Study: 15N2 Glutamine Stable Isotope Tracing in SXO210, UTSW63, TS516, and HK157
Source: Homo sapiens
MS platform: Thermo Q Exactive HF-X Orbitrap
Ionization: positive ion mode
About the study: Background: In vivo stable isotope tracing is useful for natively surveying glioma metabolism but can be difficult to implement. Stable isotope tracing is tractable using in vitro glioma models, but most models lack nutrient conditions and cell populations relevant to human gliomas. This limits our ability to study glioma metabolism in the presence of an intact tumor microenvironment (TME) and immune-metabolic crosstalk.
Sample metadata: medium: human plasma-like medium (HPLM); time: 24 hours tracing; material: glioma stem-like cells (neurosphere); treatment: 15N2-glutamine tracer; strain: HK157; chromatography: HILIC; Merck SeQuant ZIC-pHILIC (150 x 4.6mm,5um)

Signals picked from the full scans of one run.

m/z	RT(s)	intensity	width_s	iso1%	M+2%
190.107	477	5.6e4	5	-	-
114.894	477	5.5e4	9	-	-
186.123	477	4.9e4	7	-	-
96.922	478	3.2e5	12	-	-
112.895	478	2.2e5	12	-	-
347.033	478	1.5e5	6	-	-
473.119	478	1.3e5	7	-	-
114.893	478	6.1e4	10	-	-
170.096	478	5.0e4	8	-	-
320.873	478	4.4e4	6	-	-
344.065	478	3.7e4	6	-	-
116.034	479	2.5e5	7	-	-
208.972	479	2.5e5	7	-	-
331.059	479	1.4e5	6	-	-
98.919	479	1.0e5	12	-	-
250.957	479	9.2e4	7	-	-
234.983	479	6.9e4	6	-	-
266.931	479	5.3e4	5	-	-
363.007	479	4.7e4	5	-	-
210.970	479	4.1e4	6	-	-
154.017	480	7.4e4	7	-	-
94.929	480	5.3e4	7	-	-
495.100	480	4.6e4	7	-	-
338.883	480	4.6e4	9	-	-
74.024	480	4.5e4	6	-	-
370.976	480	3.9e4	6	-	-
353.026	480	3.5e4	9	-	-
380.868	480	2.4e4	5	-	-
190.071	480	2.3e4	5	-	-
304.899	482	5.4e4	7	-	-
133.089	482	4.7e4	6	-	-
376.896	482	3.5e4	8	-	-
518.900	482	3.4e4	8	-	-
372.101	482	3.3e4	8	-	-
260.906	482	3.3e4	7	-	-
118.061	483	1.7e5	9	-	-
76.027	483	9.7e4	6	-	-
120.003	483	9.7e4	5	-	-
360.090	483	5.6e4	5	-	-
122.056	483	2.9e4	6	-	-
117.066	484	5.1e4	7	-	-
284.032	485	2.1e5	14	-	-
264.013	485	1.5e5	9	-	-
257.137	485	1.0e5	8	-	-
140.002	485	7.6e4	14	-	-
301.969	485	7.0e4	8	-	-
168.963	485	7.0e4	10	-	-
266.011	485	6.6e4	3	-	-
210.133	486	3.2e5	59	-	-
263.073	486	8.0e4	6	-	-
269.127	487	2.2e5	9	-	-
114.073	487	2.1e5	18	-	-
300.006	487	2.0e5	10	-	-
405.095	487	2.0e5	7	-	-
348.070	487	1.9e5	9	-	-
146.982	487	1.8e5	9	-	-
263.050	487	1.7e5	8	-	-
104.126	487	1.6e5	17	-	-
449.087	487	1.5e5	6	-	-
184.730	487	9.8e4	6	-	-
113.107	487	8.8e4	6	-	-
688.112	487	8.6e4	9	-	-
244.011	487	8.4e4	7	-	-
529.112	488	3.2e5	7	-	-
224.828	488	3.0e5	10	-	-
100.021	488	2.9e5	7	-	-
557.102	488	2.9e5	8	-	-
666.130	488	2.7e5	11	29	-
491.156	488	2.4e5	6	-	-
142.032	488	1.5e5	9	-	-
245.059	488	1.4e5	6	-	-
104.127	488	1.3e5	24	-	-
421.110	488	1.0e5	7	-	-
83.061	488	8.8e4	9	-	-
77.597	488	7.3e4	8	-	-
77.619	488	6.0e4	10	-	-
551.094	490	3.3e5	7	-	-
184.065	490	3.0e5	9	-	-
184.082	490	2.9e5	7	-	-
309.088	490	2.8e5	8	-	-
184.084	490	2.7e5	7	-	-
162.022	490	2.5e5	6	-	-
340.027	490	2.4e5	8	-	-
238.045	490	2.3e5	8	-	-
313.143	490	1.7e5	27	-	-
366.144	490	1.5e5	6	-	-
76.021	490	1.2e5	7	-	-
254.019	490	1.1e5	9	-	-
130.159	490	9.7e4	29	-	-
77.022	490	9.3e4	6	-	-
615.174	490	7.2e4	5	-	-
659.137	491	2.3e5	7	-	-
150.013	491	1.5e5	8	-	-
386.067	491	1.5e5	10	-	-
77.021	491	1.4e5	9	-	-
573.076	491	1.3e5	9	-	-
384.002	492	1.9e5	9	-	-
291.064	492	1.9e5	6	-	-
681.120	492	1.4e5	7	-	-
95.085	492	1.1e5	9	-	-
183.061	492	7.0e4	13	-	-
136.062	493	2.0e5	16	-	-
405.984	493	1.9e5	11	-	-
119.089	493	9.7e4	31	-	-
74.097	493	8.3e4	10	-	-
77.631	493	7.6e4	14	-	-
154.017	494	3.5e5	7	-	-
210.079	494	2.6e5	11	-	-
375.090	494	2.3e5	7	-	-
248.035	494	1.4e5	17	-	-
169.058	494	9.1e4	11	-	-
190.107	494	7.6e4	22	-	-
129.066	494	7.3e4	11	-	-
209.001	494	7.0e4	8	-	-
149.057	495	3.2e5	8	-	-
171.112	495	2.8e5	188	-	-
227.064	495	1.6e5	7	-	-
177.100	495	1.6e5	5	-	-
140.002	495	9.6e4	13	-	-
243.037	495	8.7e4	16	-	-
248.058	495	8.5e4	23	-	-
226.037	496	3.8e5	6	-	-
383.040	496	3.2e5	8	-	-
399.014	496	2.6e5	8	-	-
370.003	496	2.6e5	6	-	-
91.054	496	2.1e5	44	-	-
114.055	496	1.8e5	9	-	-
188.014	496	1.4e5	5	-	-
397.072	496	1.4e5	8	-	-
559.046	496	1.3e5	8	-	-
414.988	496	1.3e5	6	-	-
300.859	496	1.2e5	16	-	-
77.574	496	1.2e5	14	-	-
403.131	496	1.2e5	13	-	-
82.065	496	9.8e4	5	-	-
385.153	496	9.1e4	17	-	-
77.619	496	7.3e4	7	-	-
180.086	496	7.1e4	11	-	-
188.092	496	6.2e4	18	-	-
377.032	498	3.4e5	7	-	-
223.972	498	2.7e5	8	-	-
171.076	498	2.1e5	8	-	-
405.022	498	1.3e5	3	-	-
209.996	498	1.1e5	6	-	-
214.006	499	3.5e5	9	-	-
253.044	499	2.8e5	16	-	-
229.980	499	2.8e5	8	-	-
130.053	499	1.8e5	8	-	-
431.085	499	1.1e5	21	-	-
245.954	500	1.5e5	8	-	-
144.065	501	3.2e5	10	-	-
336.139	501	1.2e5	8	-	-
363.017	501	8.1e4	5	-	-
134.048	502	1.0e5	6	-	-
98.060	502	8.5e4	8	-	-
270.021	502	7.3e4	9	-	-
172.152	502	4.8e4	45	-	-
226.180	502	4.5e4	9	-	-
267.915	502	2.2e4	7	-	-
215.964	503	2.7e5	8	-	-
260.073	503	1.1e5	7	-	-
195.980	503	8.2e4	7	-	-
212.022	503	7.1e4	6	-	-
361.074	503	4.9e4	6	-	-
511.096	503	4.7e4	9	-	-
246.156	503	4.3e4	14	-	-
126.055	503	4.2e4	21	-	-
235.967	503	3.6e4	8	-	-
547.984	503	3.4e4	5	-	-
169.133	503	3.0e4	8	-	-
520.125	503	2.8e4	7	-	-
360.149	503	2.6e4	9	-	-
333.027	505	2.8e5	6	-	-
370.983	505	2.6e5	7	-	-
349.001	505	2.5e5	6	-	-
116.034	505	2.4e5	7	-	-
209.956	505	1.9e5	8	-	-
355.009	505	1.8e5	7	-	-
156.026	505	1.4e5	6	-	-
386.956	505	1.3e5	7	-	-
231.938	505	1.0e5	10	-	-
276.047	505	9.7e4	7	-	-
80.049	505	9.5e4	52	-	-
364.975	505	7.4e4	5	-	-
376.991	505	7.1e4	5	-	-
408.938	505	7.0e4	5	-	-
104.105	505	5.3e4	6	-	-
355.988	505	4.7e4	5	-	-
105.042	505	4.4e4	16	-	-
90.074	505	4.3e4	16	-	-
533.077	505	3.7e4	6	-	-
347.167	505	3.7e4	6	-	-
389.095	505	3.3e4	5	-	-
135.042	505	3.0e4	6	-	-
104.113	505	2.6e4	12	-	-
158.165	505	2.3e4	16	-	-
199.990	506	3.3e5	8	-	-
464.081	506	2.0e5	6	-	-
489.113	506	1.8e5	8	-	-
231.097	506	1.6e5	8	-	-
392.965	506	9.2e4	6	-	-
530.027	506	6.3e4	8	-	-
476.160	506	4.8e4	5	-	-
546.001	506	4.7e4	6	-	-
308.064	506	3.9e4	7	-	-
270.148	506	2.6e4	10	-	-
508.045	507	1.3e5	7	-	-
486.063	507	1.2e5	6	-	-
74.024	507	1.1e5	7	-	-
273.923	507	7.4e4	9	-	-
330.045	507	6.9e4	9	-	-
251.941	507	4.7e4	7	-	-
524.019	507	4.6e4	7	-	-
268.132	507	4.2e4	16	-	-
100.039	507	4.0e4	24	-	-
277.061	507	3.6e4	8	-	-
159.113	507	3.4e4	12	-	-
567.983	507	3.3e4	5	-	-
314.146	507	2.8e4	16	-	-
118.062	507	2.2e4	17	-	-
661.080	508	9.2e4	8	-	-
276.119	508	8.2e4	6	-	-
331.053	508	5.8e4	10	-	-
74.061	508	5.2e4	24	-	-
289.896	508	4.4e4	7	-	-
328.081	508	4.4e4	11	-	-
398.850	508	4.3e4	13	-	-
382.876	508	4.0e4	11	-	-
282.118	508	3.7e4	8	-	-
373.074	508	3.6e4	10	-	-
727.026	508	3.2e4	7	-	-
72.044	508	2.9e4	12	-	-
85.076	508	2.8e4	15	-	-
89.079	508	2.3e4	8	-	-
542.132	508	2.1e4	7	-	-
369.000	509	3.5e5	8	10	7
287.054	509	5.9e4	9	-	-
683.063	509	5.5e4	7	-	-
349.055	509	5.3e4	8	-	-
705.045	509	4.5e4	6	-	-
305.017	509	3.4e4	9	-	-
390.081	509	3.3e4	8	-	-
310.070	509	2.4e4	9	-	-
115.095	509	2.2e4	11	-	-
660.109	509	2.2e4	8	-	-
375.008	510	2.7e5	7	-	-
390.981	510	2.1e5	7	13	-
80.948	510	1.8e5	11	-	-
120.065	510	8.0e4	44	-	-
338.883	510	7.5e4	9	-	-
346.019	510	6.1e4	8	-	-
412.963	510	5.7e4	7	-	-
349.007	510	5.2e4	7	-	-
292.102	510	5.0e4	8	-	-
285.119	510	5.0e4	9	-	-
396.990	510	4.8e4	8	-	-
335.037	510	4.8e4	8	-	-
406.955	510	3.5e4	7	-	-
114.893	510	3.3e4	19	-	-
518.900	510	3.2e4	8	-	-
255.037	510	3.1e4	8	-	-
244.932	510	2.8e4	20	-	-
404.177	510	2.6e4	14	-	-
297.082	510	2.4e4	12	-	-
357.019	510	2.3e4	8	-	-
144.927	512	3.2e5	9	-	-
128.953	512	2.6e5	9	-	-
88.050	512	2.5e5	243	-	-
372.071	512	2.0e5	11	-	-
96.922	512	1.9e5	19	-	-
315.067	512	1.8e5	9	16	15
160.901	512	1.6e5	11	-	-
293.097	512	1.1e5	9	-	-
217.082	512	1.0e5	9	-	-
304.899	512	1.0e5	6	-	-
337.048	512	8.0e4	8	-	-
310.112	512	7.1e4	7	-	-
82.945	512	6.5e4	11	-	-
322.909	512	5.9e4	12	-	-
98.919	512	5.6e4	14	-	-
260.906	512	4.6e4	8	-	-
278.903	512	4.1e4	8	-	-
368.002	512	2.7e4	12	-	-
239.063	512	2.5e4	8	-	-
394.053	512	2.4e4	7	-	-
112.895	513	1.3e5	9	-	-
320.873	513	5.0e4	9	-	-
396.842	513	3.1e4	7	-	-
104.109	514	4.0e4	5	-	-
118.089	514	2.9e4	11	-	-
118.065	514	2.5e4	27	-	-
383.914	515	3.8e4	6	-	-
190.071	516	3.8e5	6	-	-
207.972	516	2.0e5	12	-	-
472.063	516	1.8e5	9	-	-
494.045	516	9.1e4	9	-	-
219.097	516	4.8e4	6	-	-
516.027	516	4.2e4	11	-	-
367.941	516	4.0e4	7	-	-
172.060	516	3.3e4	8	-	-
261.155	516	3.2e4	8	-	-
510.019	516	3.0e4	7	-	-
263.938	516	2.9e4	5	-	-
322.077	516	2.5e4	12	-	-
107.085	516	2.5e4	8	-	-
146.980	516	2.4e4	20	-	-
228.026	517	1.6e5	8	-	-
217.938	517	9.7e4	11	-	-
263.967	517	9.6e4	12	-	-
379.942	517	6.1e4	9	-	-
490.948	517	5.8e4	8	-	-
466.020	517	5.1e4	5	-	-
260.053	517	4.4e4	8	-	-
262.103	517	4.3e4	7	-	-
262.150	517	4.1e4	14	-	-
506.922	517	4.1e4	9	-	-
241.031	517	3.7e4	8	-	-
361.933	517	3.6e4	11	-	-
204.086	517	2.7e4	11	-	-
225.944	517	2.6e4	8	-	-
283.045	519	3.5e5	7	-	-
305.027	519	2.2e5	7	-	-
120.966	519	1.9e5	9	-	-
277.139	519	1.8e5	9	-	-
327.009	519	1.8e5	8	-	-
364.993	519	1.3e5	9	-	-
364.964	519	1.2e5	8	-	-
348.991	519	1.2e5	9	-	-
343.011	519	1.1e5	9	-	-
468.966	519	8.7e4	7	-	-
205.035	519	8.4e4	12	-	-
342.983	519	7.8e4	8	-	-
239.919	519	7.5e4	12	-	-
143.029	519	7.3e4	12	-	-
345.958	519	7.1e4	8	-	-
369.008	519	5.8e4	6	-	-
363.969	519	5.3e4	9	-	-
446.985	519	5.0e4	7	-	-
339.949	519	4.6e4	12	-	-
271.103	519	4.5e4	11	-	-
124.937	519	4.2e4	11	-	-
380.938	519	3.8e4	7	-	-
315.094	519	3.3e4	9	-	-
468.027	519	3.2e4	6	-	-
380.967	519	3.2e4	8	-	-
450.956	519	3.2e4	5	-	-
158.154	519	3.0e4	28	-	-
532.001	519	2.9e4	9	-	-
446.046	519	2.9e4	5	-	-
175.119	519	2.8e4	9	-	-
198.943	519	2.7e4	12	-	-
181.980	519	2.5e4	10	-	-
338.341	519	2.4e4	13	-	-
545.919	519	2.3e4	5	-	-
223.946	520	2.1e5	12	-	-
241.985	520	1.4e5	13	-	-
220.003	520	1.4e5	13	-	-
257.959	520	6.5e4	12	-	-
386.975	520	6.1e4	8	-	-
488.001	520	5.5e4	5	-	-
203.962	520	4.9e4	12	-	-
509.009	520	3.6e4	9	-	-
162.034	520	3.0e4	19	-	-
140.911	520	2.7e4	7	-	-
167.979	520	2.7e4	11	-	-
259.922	520	2.6e4	8	-	-
368.012	520	2.5e4	6	-	-
386.946	520	2.5e4	6	-	-
261.051	521	9.5e4	9	-	-
279.941	521	7.0e4	14	-	-
384.114	521	4.1e4	8	-	-
290.145	521	3.5e4	7	-	-
303.177	521	3.4e4	14	-	-
239.069	522	2.9e5	9	-	-
298.096	522	1.5e5	21	16	-
79.990	522	1.2e5	30	-	-
312.177	522	8.7e4	13	-	-
323.977	522	3.8e4	8	-	-
347.012	522	3.1e4	10	-	-
94.045	522	2.1e4	16	-	-
136.062	523	2.2e5	14	-	-
277.025	523	1.5e5	8	-	-
122.084	523	8.4e4	7	-	-
218.124	523	7.7e4	9	-	-
302.019	523	6.2e4	10	-	-
467.989	523	4.0e4	8	-	-
383.965	523	3.6e4	8	-	-
430.034	523	3.3e4	7	-	-
405.946	523	3.2e4	9	-	-
351.061	523	2.9e4	7	-	-
209.068	523	2.7e4	7	-	-
219.026	524	3.4e5	7	-	-
458.074	524	2.3e5	10	-	-
276.118	524	1.9e5	8	-	-
244.079	524	1.2e5	7	-	-
306.057	524	8.6e4	9	-	-
270.021	524	6.5e4	20	-	-
518.012	524	6.0e4	8	-	-
275.171	524	4.5e4	10	-	-
314.074	524	4.4e4	7	-	-
